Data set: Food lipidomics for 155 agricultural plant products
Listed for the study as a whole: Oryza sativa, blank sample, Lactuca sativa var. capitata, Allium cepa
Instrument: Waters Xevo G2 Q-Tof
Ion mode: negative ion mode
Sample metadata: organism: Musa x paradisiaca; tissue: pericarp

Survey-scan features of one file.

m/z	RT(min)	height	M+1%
911.719	7.43	6.5e2	-
142.879	7.44	5.2e2	-
322.717	7.44	4.8e2	-
694.454	7.44	3.4e2	-
930.746	7.44	2.0e2	-
134.037	7.44	1.8e2	-
672.472	7.44	7.6e2	-
144.882	7.44	7.6e2	-
221.847	7.44	2.8e2	-
187.944	7.45	3.3e2	-
219.845	7.45	3.8e2	-
318.716	7.45	2.2e2	-
324.715	7.45	2.0e2	-
195.810	7.45	8.0e2	-
136.049	7.46	2.4e2	-
199.804	7.46	5.1e2	-
697.485	7.46	4.4e2	-
124.052	7.47	2.0e2	-
697.467	7.48	2.9e2	-
137.033	7.48	2.2e2	-
673.477	7.48	5.1e2	-
696.472	7.48	2.9e2	-
107.025	7.49	3.0e2	-
146.966	7.49	3.0e2	-
136.049	7.49	2.6e2	-
756.442	7.49	2.5e2	-
134.897	7.50	2.8e2	-
693.453	7.50	6.7e2	-
101.935	7.50	3.6e2	-
223.835	7.50	2.8e2	-
257.817	7.51	4.0e2	-
115.921	7.51	2.0e2	-
320.721	7.51	4.4e2	-
123.057	7.51	3.9e2	-
138.017	7.51	2.7e2	-
693.441	7.52	2.6e2	63
133.013	7.52	2.5e2	-
322.718	7.53	5.4e2	-
107.025	7.53	4.9e2	-
142.880	7.53	3.6e2	-
195.814	7.54	5.8e2	-
732.440	7.54	2.4e2	-
257.821	7.54	2.5e2	-
933.730	7.54	2.2e2	-
318.719	7.55	3.8e2	-
127.051	7.55	2.3e2	-
943.758	7.55	6.6e2	-
944.774	7.55	6.2e2	-
693.449	7.55	5.2e2	-
134.033	7.55	3.7e2	-
146.963	7.55	3.7e2	-
695.467	7.56	7.4e2	36
734.460	7.56	2.8e2	-
945.747	7.56	2.8e2	-
221.845	7.56	2.5e2	-
201.799	7.56	1.9e2	-
136.051	7.57	2.4e2	-
146.967	7.57	2.1e2	-
243.953	7.58	2.2e2	-
107.025	7.59	2.8e2	-
699.504	7.59	2.2e2	-
221.842	7.59	4.6e2	-
199.801	7.59	4.0e2	-
697.489	7.59	3.4e2	49
324.716	7.59	4.2e2	-
320.720	7.60	3.1e2	-
769.419	7.60	1.8e2	-
299.204	7.61	7.9e2	-
943.756	7.61	3.8e2	-
134.035	7.61	2.1e2	-
324.709	7.62	3.5e2	-
148.052	7.62	2.4e2	-
672.475	7.62	7.7e2	-
782.671	7.62	5.1e2	-
157.053	7.62	4.0e2	-
162.841	7.62	2.3e2	-
677.646	7.63	7.8e2	56
673.480	7.63	6.5e2	-
159.976	7.63	3.7e2	-
191.019	7.63	1.8e2	-
691.442	7.63	3.2e2	-
430.630	7.63	2.8e2	-
199.802	7.64	6.6e2	-
106.044	7.64	2.9e2	-
781.674	7.64	7.9e2	-
322.710	7.64	4.9e2	-
672.460	7.64	4.5e2	-
101.931	7.64	2.4e2	-
746.600	7.64	2.1e2	-
130.036	7.64	2.0e2	-
182.836	7.64	2.1e2	-
119.948	7.64	2.1e2	-
693.452	7.66	6.0e2	-
286.754	7.66	4.5e2	-
146.963	7.66	2.8e2	-
756.447	7.66	2.3e2	-
221.842	7.66	3.6e2	-
696.461	7.67	3.0e2	-
139.008	7.67	2.6e2	-
670.454	7.68	4.0e2	-
729.430	7.68	2.9e2	-
121.043	7.68	2.7e2	-
148.051	7.69	4.2e2	-
146.967	7.69	2.5e2	-
121.039	7.69	2.8e2	-
124.051	7.69	2.8e2	-
120.058	7.69	2.0e2	-
137.039	7.70	4.5e2	-
133.014	7.70	2.2e2	-
144.883	7.70	6.0e2	-
160.843	7.70	2.4e2	-
699.498	7.70	2.2e2	-
691.447	7.70	1.8e2	-
142.881	7.71	4.7e2	-
136.054	7.71	2.7e2	-
157.933	7.71	2.2e2	-
111.014	7.72	4.3e2	-
698.474	7.72	2.9e2	-
257.820	7.72	2.8e2	-
187.938	7.72	2.5e2	-
231.934	7.72	1.9e2	-
255.821	7.72	4.5e2	-
293.170	7.72	2.2e2	-
191.018	7.73	1.8e2	-
322.718	7.73	3.5e2	-
698.488	7.73	2.4e2	-
485.285	7.73	2.1e2	-
672.467	7.74	5.7e2	-
201.956	7.74	3.2e2	-
981.781	7.74	1.8e2	-
159.977	7.75	3.3e2	-
137.012	7.75	3.2e2	-
219.841	7.75	6.1e2	-
734.448	7.75	3.2e2	-
162.843	7.75	1.8e2	-
116.929	7.76	3.4e2	-
732.449	7.76	2.4e2	-
138.019	7.76	2.4e2	-
245.950	7.76	2.2e2	-
428.629	7.76	2.2e2	-
124.053	7.76	2.1e2	-
324.707	7.76	3.8e2	-
980.771	7.76	3.2e2	-
673.491	7.76	3.0e2	-
101.933	7.76	2.4e2	-
322.714	7.76	4.5e2	-
699.485	7.77	4.5e2	-
123.058	7.78	2.6e2	-
199.803	7.78	7.1e2	-
863.687	7.78	4.4e2	-
169.880	7.78	4.0e2	-
174.955	7.78	1.9e2	-
695.463	7.79	5.6e2	-
693.457	7.79	5.0e2	-
670.456	7.79	3.5e2	-
219.845	7.79	5.7e2	-
322.710	7.79	5.7e2	-
862.684	7.80	6.8e2	-
120.052	7.80	2.1e2	-
319.230	7.81	4.5e2	-
142.882	7.81	4.4e2	-
124.049	7.81	1.8e2	-
320.714	7.82	4.8e2	-
697.482	7.82	4.4e2	-
756.433	7.82	1.9e2	-
204.935	7.82	1.9e2	-
146.962	7.82	5.3e2	-
695.477	7.82	6.1e2	-
123.059	7.82	2.0e2	-
957.772	7.83	4.4e2	-
138.021	7.83	3.9e2	-
169.873	7.83	1.9e2	-
116.927	7.84	1.8e2	-
672.473	7.85	6.4e2	-
698.487	7.85	6.3e2	-
160.841	7.85	2.2e2	-
959.763	7.85	3.3e2	-
970.784	7.85	2.1e2	-
160.845	7.85	1.8e2	-
969.769	7.88	5.5e2	-
771.387	7.88	2.6e2	-
148.056	7.88	2.3e2	-
130.044	7.88	7.7e2	-
696.450	7.88	4.4e2	-
699.504	7.88	3.3e2	-
106.039	7.88	2.3e2	-
116.023	7.88	2.2e2	-
257.826	7.90	3.9e2	-
693.436	7.91	3.8e2	-
1117.882	7.91	2.6e2	100
120.058	7.92	6.6e2	-
159.979	7.92	3.6e2	-
696.469	7.92	3.5e2	-
121.038	7.92	2.1e2	-
146.881	7.92	4.7e2	-
219.848	7.93	4.5e2	-
146.970	7.93	3.7e2	-
672.462	7.93	5.6e2	-
756.453	7.93	3.8e2	-
187.943	7.94	2.8e2	-
